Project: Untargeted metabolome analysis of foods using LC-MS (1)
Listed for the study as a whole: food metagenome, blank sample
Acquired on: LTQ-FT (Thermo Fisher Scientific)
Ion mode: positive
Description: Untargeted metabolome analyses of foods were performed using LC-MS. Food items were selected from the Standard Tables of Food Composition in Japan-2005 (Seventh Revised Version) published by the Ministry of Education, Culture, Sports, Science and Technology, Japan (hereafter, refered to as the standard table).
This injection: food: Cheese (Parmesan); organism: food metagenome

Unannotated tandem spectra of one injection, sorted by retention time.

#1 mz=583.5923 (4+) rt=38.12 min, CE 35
1987.273 / 306
1986.567 / 836
1973.422 / 1000
1908.770 / 308
810.583 / 865
761.809 / 683
710.839 / 347
668.336 / 618
667.680 / 669
405.804 / 468

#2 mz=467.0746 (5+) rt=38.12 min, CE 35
1998.014 / 297
1994.687 / 826
1977.832 / 223
1977.206 / 203
1966.919 / 193
1964.899 / 305
668.279 / 487
566.296 / 890
533.482 / 1000
406.028 / 363

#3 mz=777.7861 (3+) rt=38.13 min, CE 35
1961.893 / 64
1002.331 / 167
1001.508 / 1000
923.614 / 51
811.568 / 92
810.585 / 226
762.236 / 165
761.605 / 168
710.869 / 145
705.028 / 57

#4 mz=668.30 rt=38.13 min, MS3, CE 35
649.654 / 484
645.214 / 122
597.546 / 147
596.661 / 1000
588.572 / 110
568.479 / 89
525.261 / 116
491.015 / 133
455.163 / 90
405.872 / 131

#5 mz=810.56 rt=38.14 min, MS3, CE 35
793.529 / 670
697.578 / 1000
679.519 / 489
662.350 / 114
651.630 / 161
614.436 / 115
537.127 / 159
516.338 / 398
499.235 / 120
261.277 / 299

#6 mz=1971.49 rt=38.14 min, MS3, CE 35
1961.709 / 745
1957.029 / 371
1953.256 / 542
1951.983 / 548
1931.617 / 810
1928.765 / 1000
1922.036 / 270
1917.658 / 291
1899.806 / 445
1885.913 / 349

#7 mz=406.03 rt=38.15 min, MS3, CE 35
349.591 / 64
340.358 / 209
336.862 / 54
315.475 / 76
301.400 / 75
261.922 / 91
261.100 / 1000
258.724 / 85
234.195 / 191
233.024 / 878

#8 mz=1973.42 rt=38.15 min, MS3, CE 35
1968.506 / 202
1966.131 / 304
1958.686 / 271
1945.322 / 158
1941.718 / 160
1928.153 / 185
1924.070 / 770
1922.834 / 569
1906.909 / 1000
1741.409 / 239

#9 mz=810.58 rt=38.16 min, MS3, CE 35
793.648 / 351
792.687 / 294
698.413 / 327
697.571 / 917
652.557 / 356
651.470 / 678
634.438 / 397
550.515 / 276
516.360 / 1000
499.437 / 369

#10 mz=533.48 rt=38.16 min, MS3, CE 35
505.115 / 184
473.294 / 72
440.954 / 174
435.500 / 193
432.403 / 59
431.730 / 108
425.882 / 181
406.746 / 270
405.911 / 1000
403.390 / 78

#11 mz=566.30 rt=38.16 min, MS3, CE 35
554.143 / 1000
550.387 / 563
541.171 / 529
539.387 / 454
501.326 / 630
493.239 / 253
484.774 / 575
406.704 / 433
405.804 / 523
260.228 / 390

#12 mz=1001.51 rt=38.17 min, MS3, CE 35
979.821 / 168
952.919 / 191
944.965 / 211
923.714 / 256
859.898 / 285
854.354 / 117
811.538 / 332
810.579 / 1000
794.812 / 382
739.131 / 108

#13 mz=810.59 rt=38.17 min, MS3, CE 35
793.617 / 474
792.616 / 160
697.562 / 1000
679.302 / 239
654.782 / 134
651.627 / 322
634.542 / 228
516.447 / 626
499.363 / 249
361.198 / 140

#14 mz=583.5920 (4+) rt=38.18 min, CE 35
1995.117 / 311
1991.777 / 363
1984.528 / 559
1953.192 / 290
810.629 / 632
761.837 / 641
710.899 / 408
668.099 / 1000
498.961 / 303
405.958 / 712

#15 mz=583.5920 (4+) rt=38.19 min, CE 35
1981.456 / 557
1966.227 / 312
811.579 / 395
810.535 / 718
761.798 / 805
710.832 / 581
668.389 / 1000
667.662 / 596
533.394 / 439
405.856 / 573

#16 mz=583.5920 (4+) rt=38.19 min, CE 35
1989.426 / 659
1984.743 / 553
1935.310 / 392
1847.281 / 330
810.514 / 538
761.816 / 471
710.769 / 288
668.059 / 1000
533.534 / 323
405.790 / 320

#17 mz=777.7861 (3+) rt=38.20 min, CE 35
1999.284 / 57
1992.793 / 147
1988.667 / 105
1002.251 / 215
1001.416 / 1000
811.673 / 83
810.554 / 199
762.646 / 56
761.761 / 241
710.859 / 136

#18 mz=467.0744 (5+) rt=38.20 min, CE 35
1993.007 / 94
1959.781 / 144
668.495 / 299
667.782 / 233
595.069 / 100
566.266 / 1000
550.454 / 123
533.472 / 857
406.427 / 153
405.742 / 232

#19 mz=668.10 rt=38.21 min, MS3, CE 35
649.610 / 384
640.279 / 118
623.596 / 116
599.007 / 95
597.547 / 329
596.642 / 1000
540.651 / 183
525.200 / 252
462.331 / 160
455.310 / 203

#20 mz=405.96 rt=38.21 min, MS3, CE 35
397.494 / 165
382.912 / 191
349.518 / 266
340.837 / 117
326.280 / 106
315.408 / 117
261.071 / 1000
234.122 / 150
233.201 / 425
135.956 / 86

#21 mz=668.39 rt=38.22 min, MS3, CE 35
650.617 / 295
649.629 / 244
598.634 / 73
597.702 / 97
596.560 / 1000
570.048 / 73
525.641 / 80
406.627 / 70
405.832 / 219
283.902 / 80

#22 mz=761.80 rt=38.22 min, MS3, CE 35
753.047 / 1000
747.760 / 719
740.765 / 542
727.640 / 494
723.081 / 449
667.699 / 693
661.403 / 390
660.501 / 754
639.823 / 408
483.061 / 503

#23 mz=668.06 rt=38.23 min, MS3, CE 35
649.580 / 656
630.608 / 155
616.430 / 158
597.265 / 604
596.567 / 1000
570.670 / 271
525.726 / 272
456.722 / 151
405.956 / 322
397.392 / 236

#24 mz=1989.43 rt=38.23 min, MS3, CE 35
1981.324 / 1000
1978.028 / 280
1972.951 / 89
1962.278 / 76
1949.475 / 139
1942.861 / 172
1922.631 / 87
1904.447 / 304
1898.972 / 94
1889.096 / 109

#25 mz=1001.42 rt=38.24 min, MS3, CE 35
953.290 / 104
935.701 / 104
924.513 / 241
923.601 / 350
859.719 / 186
811.579 / 229
810.577 / 1000
794.317 / 373
738.943 / 177
525.411 / 220

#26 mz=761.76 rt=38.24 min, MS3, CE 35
753.585 / 271
752.709 / 1000
744.745 / 275
728.255 / 208
727.494 / 140
713.443 / 134
667.629 / 542
661.587 / 393
660.640 / 896
649.605 / 149

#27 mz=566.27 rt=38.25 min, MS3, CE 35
540.234 / 182
528.901 / 272
516.759 / 344
501.341 / 920
484.600 / 543
406.521 / 222
405.846 / 1000
397.389 / 168
284.101 / 191
260.261 / 286

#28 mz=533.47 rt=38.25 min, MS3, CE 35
505.542 / 128
501.564 / 264
490.542 / 129
440.888 / 262
435.269 / 171
431.455 / 597
425.899 / 458
405.978 / 1000
397.161 / 107
319.585 / 101

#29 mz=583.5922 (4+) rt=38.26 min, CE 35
1993.893 / 225
1961.264 / 528
1952.549 / 384
1932.705 / 939
810.526 / 478
761.751 / 516
710.828 / 331
668.178 / 1000
533.395 / 311
406.000 / 497

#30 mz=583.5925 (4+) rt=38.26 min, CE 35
1996.294 / 315
1994.318 / 616
1986.066 / 380
1960.484 / 729
1930.034 / 316
810.575 / 537
761.769 / 470
710.848 / 359
667.929 / 1000
405.982 / 598

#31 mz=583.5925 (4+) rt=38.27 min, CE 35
1988.613 / 233
1983.795 / 407
1952.139 / 277
811.549 / 230
810.589 / 543
761.815 / 554
710.808 / 300
667.879 / 1000
533.442 / 245
405.945 / 550

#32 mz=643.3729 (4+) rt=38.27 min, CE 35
1974.237 / 473
881.865 / 670
881.166 / 402
811.561 / 281
810.584 / 753
739.337 / 295
726.434 / 510
667.700 / 287
588.112 / 1000
406.014 / 473

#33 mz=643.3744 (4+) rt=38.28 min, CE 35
1998.168 / 391
1983.471 / 334
1981.865 / 601
1916.805 / 323
881.410 / 592
811.577 / 283
810.519 / 666
726.636 / 389
588.109 / 1000
405.798 / 367

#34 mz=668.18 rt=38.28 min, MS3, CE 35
649.341 / 176
596.622 / 1000
588.140 / 180
582.712 / 136
554.473 / 99
539.908 / 105
525.324 / 122
462.322 / 99
442.430 / 193
284.179 / 228

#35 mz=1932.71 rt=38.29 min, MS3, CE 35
1930.784 / 411
1924.342 / 702
1920.016 / 352
1917.788 / 513
1913.418 / 242
1912.359 / 441
1908.986 / 1000
1861.570 / 257
1855.226 / 385
1778.364 / 681

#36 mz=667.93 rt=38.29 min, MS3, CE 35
650.511 / 369
649.680 / 497
597.502 / 148
596.738 / 1000
582.536 / 222
539.716 / 151
442.505 / 141
441.640 / 139
283.951 / 292
226.259 / 155

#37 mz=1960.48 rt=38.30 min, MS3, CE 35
1954.122 / 1000
1947.559 / 326
1946.949 / 399
1936.540 / 239
1935.828 / 562
1932.810 / 231
1931.427 / 294
1914.658 / 444
1907.202 / 466
1854.786 / 182

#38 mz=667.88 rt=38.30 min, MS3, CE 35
650.660 / 150
649.594 / 175
597.816 / 210
596.758 / 1000
540.454 / 186
525.187 / 245
455.457 / 191
405.973 / 482
397.239 / 152
284.096 / 239

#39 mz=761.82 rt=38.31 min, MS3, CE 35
753.528 / 532
752.522 / 644
740.249 / 246
724.279 / 317
712.151 / 222
667.451 / 260
661.175 / 272
660.562 / 1000
642.645 / 336
554.967 / 384

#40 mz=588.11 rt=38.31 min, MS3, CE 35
579.327 / 341
578.480 / 739
571.686 / 367
548.395 / 329
547.790 / 427
544.400 / 1000
538.818 / 730
469.872 / 639
389.950 / 322
334.645 / 423

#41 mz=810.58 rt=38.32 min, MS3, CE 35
793.738 / 503
792.625 / 427
697.578 / 956
662.889 / 298
651.480 / 249
516.474 / 1000
499.338 / 432
434.545 / 241
402.272 / 313
261.124 / 338

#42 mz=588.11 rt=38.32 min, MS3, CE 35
578.630 / 712
573.002 / 480
555.401 / 336
544.930 / 533
544.109 / 695
539.412 / 368
530.660 / 828
469.690 / 1000
460.100 / 416
442.217 / 497

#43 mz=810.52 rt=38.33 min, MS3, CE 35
793.486 / 518
698.674 / 325
697.653 / 668
680.651 / 261
679.452 / 667
651.435 / 320
634.455 / 296
516.441 / 1000
499.337 / 235
488.422 / 210

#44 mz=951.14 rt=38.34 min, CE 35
939.024 / 257
932.815 / 1000
931.196 / 229
925.411 / 619
923.116 / 603
911.322 / 675
909.087 / 260
895.840 / 234
835.308 / 336
829.882 / 272

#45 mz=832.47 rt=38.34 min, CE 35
816.431 / 962
814.049 / 721
809.619 / 615
807.546 / 1000
802.057 / 799
797.834 / 635
795.764 / 447
791.476 / 570
788.393 / 787
780.747 / 483

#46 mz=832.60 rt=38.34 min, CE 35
818.664 / 248
816.291 / 727
813.807 / 383
809.872 / 1000
802.259 / 361
797.884 / 364
791.633 / 491
785.195 / 268
780.617 / 259
768.753 / 413

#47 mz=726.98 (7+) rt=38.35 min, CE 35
1999.613 / 161
1987.751 / 228
1948.738 / 182
855.890 / 180
855.191 / 311
832.747 / 155
811.561 / 133
810.526 / 259
713.184 / 1000
710.218 / 136

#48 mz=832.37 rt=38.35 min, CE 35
816.058 / 1000
814.122 / 610
810.186 / 881
809.321 / 485
807.846 / 561
802.821 / 530
801.946 / 1000
797.816 / 790
791.525 / 856
780.777 / 444

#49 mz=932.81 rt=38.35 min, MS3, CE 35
906.762 / 514
896.015 / 227
890.681 / 348
885.134 / 1000
875.565 / 809
872.787 / 439
859.151 / 257
795.756 / 261
712.677 / 508
549.606 / 301

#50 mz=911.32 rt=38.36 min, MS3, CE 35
893.289 / 1000
881.340 / 675
835.084 / 574
830.958 / 304
829.655 / 649
759.710 / 425
722.796 / 465
464.160 / 391
459.215 / 344
453.370 / 250

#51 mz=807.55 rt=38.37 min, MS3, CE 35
761.821 / 1000
757.819 / 817

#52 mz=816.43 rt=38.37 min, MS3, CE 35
804.211 / 233
803.359 / 96
784.767 / 1000
769.725 / 968
765.496 / 891
631.523 / 68
471.079 / 90
259.814 / 161

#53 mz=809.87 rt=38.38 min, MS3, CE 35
797.742 / 1000
736.653 / 188
712.913 / 208
687.486 / 448
655.258 / 169
499.171 / 119
375.253 / 98
337.547 / 186

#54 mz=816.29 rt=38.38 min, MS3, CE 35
801.528 / 1000
797.878 / 447
788.872 / 264
779.747 / 99
752.601 / 208
737.086 / 162
716.054 / 203
711.954 / 310
702.597 / 57

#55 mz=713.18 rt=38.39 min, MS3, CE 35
701.310 / 301
696.515 / 434
690.900 / 1000
667.933 / 619
665.557 / 292
656.408 / 624
588.228 / 300
542.132 / 411
526.635 / 365
517.560 / 563

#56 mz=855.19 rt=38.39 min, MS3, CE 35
832.054 / 165
829.109 / 218
803.076 / 312
782.484 / 168
776.481 / 174
760.674 / 186
760.012 / 1000
756.170 / 368
667.586 / 322
639.394 / 198

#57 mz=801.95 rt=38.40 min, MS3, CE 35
737.072 / 126
721.186 / 278
672.060 / 919
645.595 / 1000
628.026 / 92
579.128 / 134
473.708 / 249
380.396 / 134
339.226 / 91

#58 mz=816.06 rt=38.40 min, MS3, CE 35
797.588 / 81
791.426 / 1000
752.209 / 98
696.664 / 223
695.506 / 153
437.349 / 157
308.350 / 207
256.462 / 74

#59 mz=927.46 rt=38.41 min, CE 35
913.823 / 623
911.387 / 486
908.952 / 782
902.819 / 886
898.722 / 386
895.613 / 324
892.451 / 470
890.182 / 330
811.467 / 587
810.562 / 1000

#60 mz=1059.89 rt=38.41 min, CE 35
1038.477 / 478
1028.000 / 708
1027.358 / 465
1025.062 / 431
1018.104 / 774
1017.459 / 1000
1001.961 / 549
962.395 / 599
892.609 / 562
810.630 / 639

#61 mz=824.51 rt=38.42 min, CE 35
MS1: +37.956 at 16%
812.474 / 223
811.472 / 895
810.507 / 1000
809.036 / 177
803.034 / 155
800.077 / 176
795.457 / 204
793.098 / 231
777.839 / 216
760.241 / 226

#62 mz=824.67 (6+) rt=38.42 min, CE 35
1999.849 / 491
1991.183 / 495
1987.999 / 756
1981.543 / 1000
1949.148 / 796
1943.063 / 472
1938.019 / 956
944.299 / 982
898.987 / 757
810.644 / 502

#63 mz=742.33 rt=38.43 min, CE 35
732.772 / 1000
731.619 / 209
730.918 / 320
729.610 / 328
727.514 / 167
726.807 / 427
723.843 / 259
722.157 / 244
708.855 / 360
406.038 / 236

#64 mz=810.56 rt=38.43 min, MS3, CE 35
793.643 / 372
729.450 / 515
697.574 / 516
662.377 / 167
651.531 / 151
634.439 / 363
516.454 / 1000
473.335 / 185
424.095 / 157
261.232 / 196

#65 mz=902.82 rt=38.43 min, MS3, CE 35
881.772 / 1000
881.011 / 331
864.045 / 98
855.751 / 125
833.459 / 249
820.123 / 449
814.646 / 79
793.602 / 97
755.716 / 116
649.420 / 141

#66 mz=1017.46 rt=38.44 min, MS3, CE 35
991.524 / 1000
987.171 / 125
985.395 / 359
960.606 / 636
893.404 / 66
892.409 / 44
842.690 / 116
757.255 / 134
459.177 / 196
423.333 / 181

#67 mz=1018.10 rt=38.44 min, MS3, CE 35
995.533 / 200
990.485 / 381
989.384 / 766
972.127 / 565
971.504 / 1000
957.634 / 202
931.416 / 274
930.405 / 465
923.121 / 284
607.340 / 671

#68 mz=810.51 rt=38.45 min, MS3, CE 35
793.954 / 596
792.700 / 370
697.444 / 1000
679.162 / 416
662.358 / 380
651.423 / 312
545.122 / 373
516.433 / 425
402.533 / 488
260.991 / 708

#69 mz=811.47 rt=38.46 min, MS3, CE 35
792.539 / 620
777.396 / 296
776.365 / 272
698.577 / 288
697.544 / 440
680.267 / 391
679.208 / 298
635.669 / 273
516.446 / 1000
499.506 / 307

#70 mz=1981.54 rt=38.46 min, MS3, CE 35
1978.116 / 684
1976.621 / 372
1970.976 / 481
1968.473 / 680
1963.439 / 378
1944.764 / 516
1940.935 / 592
1911.117 / 1000
1900.902 / 625
1890.282 / 617

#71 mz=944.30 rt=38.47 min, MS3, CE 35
930.223 / 1000
925.340 / 985
913.668 / 309
900.703 / 660
892.958 / 294
881.564 / 707
777.747 / 333
730.843 / 243
682.561 / 352
537.379 / 395

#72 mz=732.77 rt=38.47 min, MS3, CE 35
723.820 / 985
723.095 / 420
708.118 / 808
707.179 / 266
706.207 / 135
702.476 / 136
675.552 / 1000
629.835 / 150
575.560 / 131
571.338 / 115

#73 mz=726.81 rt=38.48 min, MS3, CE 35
720.853 / 231
704.312 / 1000
670.589 / 180
536.676 / 140
531.040 / 411

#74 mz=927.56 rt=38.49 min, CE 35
915.082 / 325
913.683 / 922
911.492 / 360
902.809 / 760
899.107 / 515
895.354 / 323
892.509 / 338
891.366 / 341
847.807 / 338
810.605 / 1000

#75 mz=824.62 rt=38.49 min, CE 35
812.473 / 612
811.631 / 569
810.481 / 1000
805.368 / 217
792.878 / 148
739.611 / 152
732.194 / 176
713.583 / 211
643.887 / 193
405.888 / 196

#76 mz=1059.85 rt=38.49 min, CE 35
1027.800 / 1000
1026.894 / 479
1024.044 / 383
1017.681 / 538
1017.043 / 483
1001.917 / 599
1001.116 / 601
962.460 / 662
923.710 / 393
810.557 / 673

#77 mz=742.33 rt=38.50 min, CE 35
734.556 / 307
732.818 / 1000
731.745 / 343
730.991 / 401
727.102 / 861
725.996 / 385
715.713 / 337
709.692 / 385
691.599 / 391
583.732 / 348

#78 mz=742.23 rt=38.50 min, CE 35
732.765 / 1000
731.641 / 295
730.862 / 337
729.646 / 503
727.364 / 247
726.587 / 318
712.654 / 220
708.560 / 260
692.334 / 253
406.012 / 403

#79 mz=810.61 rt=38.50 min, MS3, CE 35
794.434 / 543
793.405 / 481
775.237 / 489
737.641 / 615
697.545 / 724
652.641 / 501
612.214 / 1000
583.656 / 873
516.625 / 741
359.662 / 720

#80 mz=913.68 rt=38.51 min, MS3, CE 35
903.333 / 1000

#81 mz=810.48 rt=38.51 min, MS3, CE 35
793.827 / 874
792.801 / 690
697.862 / 419
663.898 / 378
662.494 / 372
559.930 / 684
550.526 / 691
516.496 / 1000
474.026 / 508
261.363 / 315

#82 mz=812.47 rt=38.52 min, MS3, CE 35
801.814 / 1000
795.583 / 270
794.409 / 621
699.439 / 265
698.764 / 805
663.556 / 296
653.625 / 372
551.556 / 400
499.232 / 477
235.096 / 296

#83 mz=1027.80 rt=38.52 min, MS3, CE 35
1008.852 / 652
1006.976 / 1000
996.728 / 204
988.093 / 554
922.301 / 262
915.594 / 719
859.573 / 155
818.030 / 173
810.278 / 175
739.076 / 159

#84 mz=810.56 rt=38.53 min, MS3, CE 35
793.673 / 787
792.709 / 544
697.563 / 1000
672.455 / 288
663.151 / 396
662.384 / 574
651.692 / 415
634.533 / 641
633.235 / 316
516.328 / 962

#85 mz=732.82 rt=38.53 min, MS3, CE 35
723.382 / 152
722.079 / 1000
709.863 / 594
687.620 / 345
683.302 / 347
677.176 / 251
634.798 / 237
502.578 / 108
462.428 / 182
358.625 / 165

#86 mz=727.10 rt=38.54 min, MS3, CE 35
543.979 / 1000

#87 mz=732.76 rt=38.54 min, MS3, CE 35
722.295 / 171
719.119 / 121
716.389 / 1000
713.598 / 120
708.783 / 379
668.521 / 192
628.106 / 429
544.108 / 198
397.563 / 476
285.368 / 334

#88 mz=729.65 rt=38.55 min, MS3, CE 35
726.484 / 66
719.095 / 1000
715.512 / 52
714.672 / 63
708.942 / 90
707.705 / 141
700.640 / 525
422.666 / 56
381.217 / 140
325.511 / 95

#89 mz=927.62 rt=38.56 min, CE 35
903.034 / 672
899.044 / 379
892.471 / 624
881.361 / 544
847.798 / 362
843.081 / 323
820.725 / 329
811.583 / 416
810.576 / 1000
777.858 / 308

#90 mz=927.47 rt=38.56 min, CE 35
914.083 / 476
911.535 / 307
908.504 / 767
906.223 / 425
902.954 / 673
898.904 / 337
892.684 / 467
881.292 / 489
811.581 / 386
810.508 / 1000

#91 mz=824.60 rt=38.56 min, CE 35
812.504 / 413
811.619 / 920
810.556 / 1000
807.854 / 279
803.126 / 161
800.722 / 318
797.423 / 153
781.589 / 154
778.504 / 251
406.045 / 156

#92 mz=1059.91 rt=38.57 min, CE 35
1038.522 / 292
1027.624 / 665
1024.030 / 289
1017.485 / 1000
1013.458 / 298
1006.344 / 320
1001.539 / 735
962.473 / 419
892.753 / 399
810.503 / 691

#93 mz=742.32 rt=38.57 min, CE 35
732.806 / 1000
731.370 / 519
730.077 / 241
729.391 / 249
721.996 / 643
719.986 / 467
713.523 / 306
711.181 / 402
708.870 / 275
643.625 / 208

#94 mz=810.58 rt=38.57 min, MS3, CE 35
794.296 / 383
766.380 / 319
698.608 / 335
697.473 / 1000
662.378 / 499
634.155 / 389
575.113 / 542
549.328 / 349
516.468 / 345
386.374 / 409

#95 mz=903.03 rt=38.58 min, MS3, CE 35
882.105 / 1000
881.416 / 339
846.581 / 397
812.461 / 262

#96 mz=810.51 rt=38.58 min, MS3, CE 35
793.607 / 568
792.579 / 369
791.951 / 316
747.169 / 370
697.394 / 819
694.361 / 258
633.573 / 222
517.386 / 392
516.397 / 1000
499.308 / 482

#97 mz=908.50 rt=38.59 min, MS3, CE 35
649.588 / 543
568.857 / 1000
500.555 / 369
405.751 / 544
338.459 / 370

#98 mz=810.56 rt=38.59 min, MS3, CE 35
793.736 / 751
697.726 / 701
680.558 / 274
662.389 / 1000
646.719 / 372
618.699 / 238
516.297 / 812
499.271 / 281
474.426 / 301
417.402 / 272

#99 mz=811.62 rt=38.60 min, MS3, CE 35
799.741 / 773
797.846 / 989
794.494 / 458
753.110 / 512
698.467 / 1000
692.599 / 289
680.417 / 311
616.754 / 251
517.449 / 284
403.453 / 268

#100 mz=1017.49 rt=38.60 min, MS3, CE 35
1005.255 / 314
1000.752 / 306
991.865 / 1000
985.336 / 561
973.267 / 132
939.629 / 190
936.254 / 385
934.985 / 300
848.615 / 943
776.226 / 418

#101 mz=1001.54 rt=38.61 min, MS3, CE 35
957.888 / 194
923.554 / 835
810.609 / 1000
796.351 / 476
778.017 / 210
649.412 / 604
479.265 / 209
401.300 / 226
396.965 / 196
350.525 / 322

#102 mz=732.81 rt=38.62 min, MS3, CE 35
724.186 / 127
721.794 / 616
716.479 / 503
713.249 / 1000
711.223 / 334
657.018 / 736
620.722 / 104
589.514 / 136
518.131 / 162
449.419 / 139

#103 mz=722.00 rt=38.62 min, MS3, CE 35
704.825 / 1000
693.728 / 191
533.770 / 57
495.435 / 62
414.503 / 61
344.111 / 158

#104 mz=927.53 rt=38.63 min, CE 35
915.209 / 365
914.052 / 754
903.171 / 778
893.446 / 311
892.342 / 369
890.795 / 347
881.744 / 407
856.716 / 279
810.630 / 1000
777.941 / 277

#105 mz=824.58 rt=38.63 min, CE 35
812.452 / 299
811.560 / 302
810.457 / 1000
807.868 / 224
799.841 / 461
797.523 / 426
795.222 / 229
779.625 / 178
759.270 / 148
405.985 / 296

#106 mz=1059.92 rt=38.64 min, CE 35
1045.615 / 407
1037.673 / 338
1028.210 / 383
1027.217 / 1000
1017.525 / 817
1001.935 / 846
1001.073 / 425
923.720 / 461
892.662 / 445
810.573 / 484

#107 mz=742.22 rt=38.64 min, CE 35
732.788 / 1000
731.271 / 588
730.160 / 266
729.227 / 230
726.881 / 354
723.951 / 218
720.457 / 226
719.457 / 315
583.866 / 274
405.923 / 200

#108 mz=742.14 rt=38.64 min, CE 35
732.903 / 956
731.741 / 260
730.823 / 1000
729.467 / 289
721.720 / 295
720.228 / 312
714.714 / 315
708.726 / 375
705.067 / 208
406.005 / 525

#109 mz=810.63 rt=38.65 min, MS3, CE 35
792.651 / 297
776.422 / 421
697.631 / 679
663.509 / 259
662.281 / 188
640.747 / 217
619.498 / 271
550.367 / 197
517.415 / 258
516.421 / 1000

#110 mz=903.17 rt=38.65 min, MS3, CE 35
888.258 / 1000
887.186 / 197
881.643 / 983
879.908 / 688
868.835 / 626
859.902 / 186
853.686 / 274
831.615 / 283
819.760 / 252
750.796 / 261

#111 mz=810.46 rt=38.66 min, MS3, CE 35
798.061 / 972
793.608 / 639
739.571 / 413
697.448 / 957
679.567 / 1000
651.681 / 566
516.552 / 710
473.261 / 365
471.254 / 415
434.322 / 525

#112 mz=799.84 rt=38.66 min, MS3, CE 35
744.082 / 1000
703.550 / 53
682.655 / 258
526.369 / 35
468.491 / 246

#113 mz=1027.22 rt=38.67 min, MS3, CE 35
1012.348 / 667
1005.851 / 1000
995.451 / 346
992.908 / 558
989.222 / 590
981.163 / 347
979.880 / 839
960.396 / 950
877.372 / 537
793.428 / 754

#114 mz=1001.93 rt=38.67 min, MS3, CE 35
923.893 / 606
919.430 / 198
859.834 / 1000
811.840 / 295
810.540 / 456
795.753 / 321
794.629 / 899
786.587 / 543
673.775 / 467
404.421 / 277

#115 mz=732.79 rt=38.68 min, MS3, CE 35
722.980 / 203
722.235 / 287
721.619 / 237
707.560 / 384
692.113 / 356
688.405 / 1000
675.815 / 420
645.486 / 276
628.950 / 631
607.714 / 335

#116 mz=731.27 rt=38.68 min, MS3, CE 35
719.919 / 1000
719.059 / 338
718.452 / 576
707.163 / 211
684.558 / 425
683.568 / 350
668.722 / 166
398.377 / 152
300.252 / 189
210.861 / 222

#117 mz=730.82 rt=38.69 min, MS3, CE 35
722.131 / 638
720.445 / 687
670.137 / 1000
667.383 / 252
645.935 / 498
644.039 / 429
606.689 / 680
554.624 / 341
304.465 / 523
230.314 / 211

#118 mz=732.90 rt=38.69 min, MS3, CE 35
723.313 / 1000
719.176 / 753
713.942 / 940
706.833 / 479
705.911 / 227
627.883 / 400
626.163 / 282
579.119 / 708
573.706 / 525
230.095 / 233
